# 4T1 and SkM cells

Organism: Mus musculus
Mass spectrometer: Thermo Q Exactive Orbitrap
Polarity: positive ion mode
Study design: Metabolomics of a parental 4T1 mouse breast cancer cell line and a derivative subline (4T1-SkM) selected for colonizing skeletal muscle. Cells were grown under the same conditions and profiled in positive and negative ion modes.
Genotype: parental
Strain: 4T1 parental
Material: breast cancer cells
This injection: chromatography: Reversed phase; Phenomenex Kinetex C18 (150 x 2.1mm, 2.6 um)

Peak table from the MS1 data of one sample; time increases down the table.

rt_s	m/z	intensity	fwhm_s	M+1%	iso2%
156	274.274	1.7e3	8	-	-
156	268.104	1.5e3	4	-	-
157	228.232	1.5e4	2	-	-
157	156.042	9.0e3	3	-	-
157	125.084	8.3e3	6	-	-
157	164.136	4.5e3	16	-	-
157	93.057	4.4e3	36	-	-
157	352.321	4.1e3	2	-	-
157	342.336	3.2e3	4	-	-
157	812.615	2.8e3	19	-	-
157	194.096	2.8e3	7	-	-
157	231.928	2.5e3	25	-	-
157	152.057	2.1e3	18	-	-
157	718.573	1.7e3	6	-	-
157	194.118	1.5e3	18	-	-
157	211.123	1.5e3	4	-	-
157	570.457	7.1e3	2	-	-
157	746.604	3.6e3	29	-	-
157	112.519	3.5e3	8	-	-
157	258.279	3.2e3	5	-	-
157	575.411	3.0e3	3	-	-
157	162.128	2.4e3	18	-	-
157	194.139	1.9e3	4	-	-
157	89.071	1.8e3	27	-	-
157	200.164	1.8e3	12	-	-
157	305.172	1.8e3	4	-	-
157	144.081	1.8e3	3	-	-
157	151.087	1.7e3	4	-	-
157	240.232	1.6e3	7	-	-
157	182.018	1.5e3	5	-	-
158	509.404	3.5e3	5	-	-
158	553.430	1.5e3	3	-	-
158	364.357	1.5e3	5	-	-
158	91.006	7.5e3	7	-	-
158	452.277	4.1e3	10	-	-
158	182.022	2.2e3	4	-	-
158	110.522	2.1e3	11	-	-
158	132.066	1.7e3	16	-	-
158	414.215	1.7e3	4	-	-
159	300.289	7.4e3	3	-	-
